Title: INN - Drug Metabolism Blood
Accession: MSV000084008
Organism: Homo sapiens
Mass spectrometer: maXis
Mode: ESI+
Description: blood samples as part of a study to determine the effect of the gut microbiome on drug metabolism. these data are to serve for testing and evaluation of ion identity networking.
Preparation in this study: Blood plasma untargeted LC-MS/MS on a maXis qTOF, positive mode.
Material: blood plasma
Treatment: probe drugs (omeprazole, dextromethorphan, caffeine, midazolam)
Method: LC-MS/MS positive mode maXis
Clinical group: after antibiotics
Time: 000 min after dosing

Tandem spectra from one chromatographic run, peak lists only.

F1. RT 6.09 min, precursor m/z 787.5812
184.073/100;
185.076/6

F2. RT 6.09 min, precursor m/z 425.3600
80.951/8;
90.975/8;
155.875/5;
161.002/6;
165.019/9;
184.891/6;
187.006/14;
199.026/7;
229.019/7;
243.090/5;
265.260/8;
274.932/7;
313.103/4;
336.084/8;
339.099/7;
341.206/7;
343.190/8;
359.198/6;
377.795/12;
381.132/5;
385.789/5;
385.983/6;
395.238/8;
423.192/6;
423.258/14;
425.359/100

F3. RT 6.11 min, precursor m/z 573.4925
75.046/6;
185.128/12;
214.137/9;
263.269/7;
263.862/6;
320.001/9;
320.248/5;
332.943/8;
356.370/11;
375.249/7;
389.045/9;
427.148/5;
431.222/8;
454.203/7;
485.084/6;
513.286/6;
529.421/8;
557.445/7;
570.367/6;
571.404/4;
573.497/100

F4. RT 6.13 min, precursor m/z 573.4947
95.086/7;
123.039/6;
140.065/6;
175.096/7;
256.125/6;
291.014/4;
292.031/7;
292.074/6;
297.841/5;
344.900/4;
361.340/7;
393.197/6;
436.352/7;
457.371/5;
458.370/5;
470.204/4;
490.483/5;
531.359/7;
549.006/4;
559.479/5;
562.173/5;
567.384/3;
570.422/8;
571.263/4;
571.469/11;
571.546/4;
573.495/100

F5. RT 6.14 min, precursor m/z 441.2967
221.193/10;
242.244/6;
276.146/8;
311.143/9;
315.794/7;
324.132/6;
330.255/11;
357.135/4;
358.283/10;
401.154/4;
438.374/10;
439.200/5;
441.299/100

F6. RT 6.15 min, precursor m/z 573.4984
118.092/11;
124.088/16;
148.045/8;
248.250/9;
260.193/12;
273.127/10;
284.809/15;
288.234/17;
318.183/9;
324.908/6;
330.959/8;
339.138/5;
357.173/16;
387.215/9;
400.288/10;
463.180/9;
483.195/11;
488.778/8;
489.396/10;
489.788/6;
506.167/6;
512.239/13;
514.198/10;
515.337/10;
531.086/6;
532.346/6;
551.942/12;
553.407/11;
556.986/11;
570.555/8;
571.026/7;
571.249/15;
571.387/8;
573.493/100

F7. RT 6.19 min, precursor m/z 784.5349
184.073/100;
185.076/5;
782.574/5

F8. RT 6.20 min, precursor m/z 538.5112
281.295/44;
282.279/100;
283.282/16;
299.305/61;
535.427/4

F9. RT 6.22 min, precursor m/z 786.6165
184.073/100;
185.076/5

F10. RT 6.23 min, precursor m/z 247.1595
124.088/100;
125.086/24;
148.083/13;
158.948/9;
165.112/13;
184.083/5;
189.123/10;
195.869/12;
206.136/9

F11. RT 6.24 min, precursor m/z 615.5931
98.856/4;
157.114/6;
163.901/8;
177.095/6;
185.879/4;
191.907/4;
216.921/8;
226.916/9;
226.951/6;
258.812/6;
264.270/4;
280.997/6;
340.885/4;
344.781/3;
358.950/6;
366.867/5;
383.863/5;
413.970/5;
417.035/8;
417.249/4;
430.736/6;
439.678/6;
443.741/4;
470.749/5;
494.881/4;
504.594/4;
513.413/4;
522.910/4;
527.462/6;
553.182/5;
559.509/4;
595.457/3;
603.321/4;
613.459/12;
613.551/4;
615.586/100

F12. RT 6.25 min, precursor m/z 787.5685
184.072/100;
185.074/5

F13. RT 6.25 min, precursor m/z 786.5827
184.073/100;
185.077/5

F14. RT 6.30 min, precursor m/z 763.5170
101.071/9;
184.072/100;
185.076/7;
760.584/22;
761.589/13

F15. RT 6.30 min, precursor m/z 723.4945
551.319/11;
607.392/5;
608.396/5;
663.451/15;
685.435/100;
686.440/35

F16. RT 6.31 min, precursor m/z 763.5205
101.072/10;
184.073/100;
185.077/5;
760.584/26;
761.589/20

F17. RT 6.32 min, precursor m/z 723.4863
551.319/5;
607.381/9;
663.454/14;
664.454/9;
685.433/100;
686.437/35

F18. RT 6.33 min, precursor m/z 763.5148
101.072/19;
184.072/100;
185.073/6;
760.588/29;
761.590/23

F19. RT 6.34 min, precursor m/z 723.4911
551.329/4;
607.396/7;
663.451/11;
685.436/100;
686.440/35

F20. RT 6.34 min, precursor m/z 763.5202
101.071/20;
184.072/100;
185.079/5;
760.585/34;
761.589/15

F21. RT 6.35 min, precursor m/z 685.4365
553.330/1;
685.436/100

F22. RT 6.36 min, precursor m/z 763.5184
101.070/19;
184.072/100;
185.077/9;
760.589/42;
761.588/24

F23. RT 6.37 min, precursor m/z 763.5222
101.071/27;
184.072/100;
185.078/5;
760.582/32;
761.589/30

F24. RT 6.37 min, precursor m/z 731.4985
87.081/9;
111.076/11;
184.071/79;
185.077/10;
200.865/7;
204.969/7;
233.909/7;
276.944/6;
280.997/8;
317.134/7;
339.281/9;
340.105/7;
392.288/21;
393.298/9;
432.405/7;
444.013/10;
449.880/6;
461.316/6;
466.344/7;
471.027/8;
471.298/6;
492.743/6;
538.794/11;
552.976/8;
563.469/6;
588.557/6;
593.329/7;
602.487/8;
604.378/6;
637.500/6;
663.463/7;
685.445/13;
686.440/68;
687.443/100;
688.448/13;
731.491/9

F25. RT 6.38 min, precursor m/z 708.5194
162.996/8;
173.055/8;
175.042/10;
196.865/10;
208.886/10;
226.952/12;
242.846/11;
319.849/8;
332.225/10;
369.789/10;
374.805/14;
383.128/8;
395.173/8;
477.956/10;
488.704/8;
494.114/8;
495.266/22;
504.805/17;
525.390/9;
551.333/32;
552.339/16;
591.496/8;
603.856/8;
607.395/33;
608.399/26;
609.403/8;
649.218/8;
663.450/100;
664.388/8;
664.450/58;
664.507/12;
665.485/9;
668.284/8;
705.328/9;
706.621/8;
708.511/40

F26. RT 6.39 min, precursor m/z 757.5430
184.072/100;
185.077/4

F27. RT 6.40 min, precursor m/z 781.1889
124.087/4;
184.072/100;
355.070/4;
357.072/5;
371.101/4;
372.096/5;
723.489/4;
781.189/33

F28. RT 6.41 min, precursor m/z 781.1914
184.072/100;
185.073/7;
223.060/7;
297.081/5;
299.058/6;
355.069/9;
356.070/10;
371.104/8;
372.106/7;
373.105/9;
374.098/7;
429.086/5;
445.120/4;
599.497/6;
723.497/5;
781.190/87

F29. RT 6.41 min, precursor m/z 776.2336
149.050/10;
165.922/11;
184.070/14;
207.035/9;
215.004/8;
223.063/43;
225.041/12;
225.068/7;
239.094/11;
268.000/12;
281.052/21;
285.012/9;
297.082/15;
298.082/16;
299.060/34;
337.275/8;
341.020/13;
355.070/100;
356.073/19;
357.069/11;
359.022/17;
360.037/8;
371.100/84;
372.099/31;
373.098/18;
413.310/10;
429.087/24;
430.092/17;
445.122/46;
446.126/18;
463.139/12;
503.106/8;
504.114/15;
505.107/9;
739.862/8;
773.629/9

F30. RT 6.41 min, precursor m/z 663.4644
80.949/6;
107.970/6;
181.106/7;
232.084/7;
265.112/6;
304.975/6;
306.827/6;
331.012/6;
334.981/7;
336.845/7;
352.935/6;
363.167/6;
378.839/6;
380.809/7;
383.136/24;
407.776/7;
419.231/5;
439.205/28;
440.198/17;
440.235/6;
489.898/6;
495.267/68;
496.261/22;
497.297/7;
537.385/8;
547.346/5;
551.329/81;
552.333/34;
554.305/7;
585.141/6;
596.576/7;
607.392/100;
608.393/69;
609.386/6;
656.348/7;
661.141/7

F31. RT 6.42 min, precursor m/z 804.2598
86.099/20;
146.982/54;
153.092/19;
184.075/39;
185.966/17;
191.900/16;
196.866/18;
209.079/18;
260.929/17;
300.898/18;
334.977/15;
359.060/18;
410.321/16;
420.292/17;
491.420/16;
492.295/14;
494.858/16;
510.955/17;
519.174/15;
603.423/14;
603.540/39;
603.636/18;
604.543/50;
607.449/14;
615.133/18;
615.570/15;
625.507/73;
664.337/16;
664.453/30;
685.401/20;
685.461/30;
686.448/14;
749.402/19;
749.510/100;
750.530/54;
801.606/16

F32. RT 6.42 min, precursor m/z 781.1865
184.072/100;
223.071/6;
297.083/6;
301.056/4;
355.066/8;
356.070/7;
371.102/6;
372.111/9;
373.097/7;
429.089/7;
431.089/5;
447.122/9;
448.117/5;
599.501/5;
723.495/11;
781.191/94

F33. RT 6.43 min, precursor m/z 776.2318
82.944/11;
115.086/21;
117.023/11;
147.064/17;
184.073/24;
207.033/16;
223.061/51;
225.043/17;
281.048/12;
285.013/32;
297.077/26;
298.094/15;
299.061/32;
300.062/22;
341.018/14;
355.071/69;
355.936/11;
356.076/21;
360.029/14;
371.064/12;
371.102/100;
372.097/36;
373.092/22;
395.950/12;
415.036/11;
429.088/79;
430.081/13;
431.080/17;
445.115/45;
446.118/31;
447.111/26;
503.120/11;
504.113/13;
506.112/13;
745.224/12;
751.431/17

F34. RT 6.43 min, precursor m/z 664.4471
135.126/6;
136.050/5;
156.968/4;
158.964/5;
184.881/5;
225.045/4;
254.875/5;
288.147/5;
310.278/5;
327.085/8;
332.953/4;
356.294/5;
383.137/19;
384.141/16;
439.206/30;
440.178/4;
495.265/71;
495.436/4;
496.270/32;
497.262/4;
498.008/5;
503.115/4;
536.426/5;
543.007/5;
551.326/100;
552.337/23;
562.998/4;
569.342/5;
607.391/71;
608.125/5;
608.396/18;
608.527/5;
609.402/13;
662.455/4

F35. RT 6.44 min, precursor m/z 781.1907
184.073/100;
372.102/5;
373.097/4;
599.493/4;
723.487/6;
781.184/47

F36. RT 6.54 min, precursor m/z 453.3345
107.963/5;
117.955/11;
122.930/7;
123.044/7;
126.966/5;
149.080/9;
170.999/7;
184.890/11;
185.015/6;
187.036/100;
188.039/9;
189.044/8;
200.090/9;
218.917/9;
230.915/10;
237.109/10;
245.952/5;
254.824/9;
255.092/6;
256.009/11;
258.927/7;
276.782/6;
280.800/5;
283.071/10;
283.854/14;
336.803/10;
349.146/6;
360.848/12;
368.781/11;
388.214/9;
426.787/8;
435.245/8;
436.401/7;
437.422/9;
450.320/6;
450.348/6

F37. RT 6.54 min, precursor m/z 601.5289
124.084/6;
179.998/10;
210.989/9;
282.055/6;
282.281/6;
296.865/13;
343.769/5;
373.229/8;
374.063/4;
394.877/5;
402.728/9;
422.273/5;
438.838/5;
473.120/8;
485.905/6;
531.275/7;
535.147/5;
539.963/6;
540.027/8;
543.692/5;
559.292/7;
581.165/9;
583.277/7;
599.299/6;
599.395/11;
599.433/6;
599.531/21;
601.529/100

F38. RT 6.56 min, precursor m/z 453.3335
96.926/8;
107.971/8;
120.004/7;
125.095/9;
136.045/13;
187.037/78;
196.934/5;
197.040/4;
205.050/13;
211.092/6;
227.085/9;
257.058/7;
270.318/6;
283.842/4;
285.178/10;
286.833/6;
288.836/5;
300.827/9;
372.974/10;
381.806/7;
384.872/6;
385.194/11;
386.999/7;
395.414/4;
396.979/10;
407.303/5;
412.980/5;
414.100/6;
418.716/8;
424.806/5;
425.329/6;
431.959/6;
436.414/7;
444.795/6;
451.224/9;
453.333/100

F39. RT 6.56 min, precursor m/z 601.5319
119.957/12;
179.105/10;
180.985/10;
187.996/12;
190.905/7;
216.920/10;
226.956/24;
244.844/10;
251.032/7;
256.825/6;
266.851/12;
271.209/10;
273.970/6;
286.844/6;
303.794/7;
309.275/7;
373.084/7;
409.141/6;
430.291/9;
431.239/12;
445.426/7;
455.344/7;
465.972/7;
485.400/12;
486.391/7;
506.354/7;
538.756/9;
543.432/7;
547.443/7;
557.990/8;
579.987/10;
582.003/6;
598.355/8;
599.357/10;
599.512/17;
601.536/100

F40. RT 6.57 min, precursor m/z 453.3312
187.035/93;
188.042/11;
191.039/10;
198.869/11;
200.983/15;
205.033/7;
213.046/13;
243.220/11;
278.799/10;
281.097/8;
287.168/9;
300.801/7;
323.136/12;
356.938/12;
356.974/11;
381.333/9;
385.175/9;
391.237/5;
394.326/11;
407.874/15;
408.416/6;
414.285/10;
415.798/10;
416.033/8;
418.434/8;
426.810/7;
437.413/10;
448.927/8;
451.201/7;
451.278/14;
451.419/11;
453.330/100
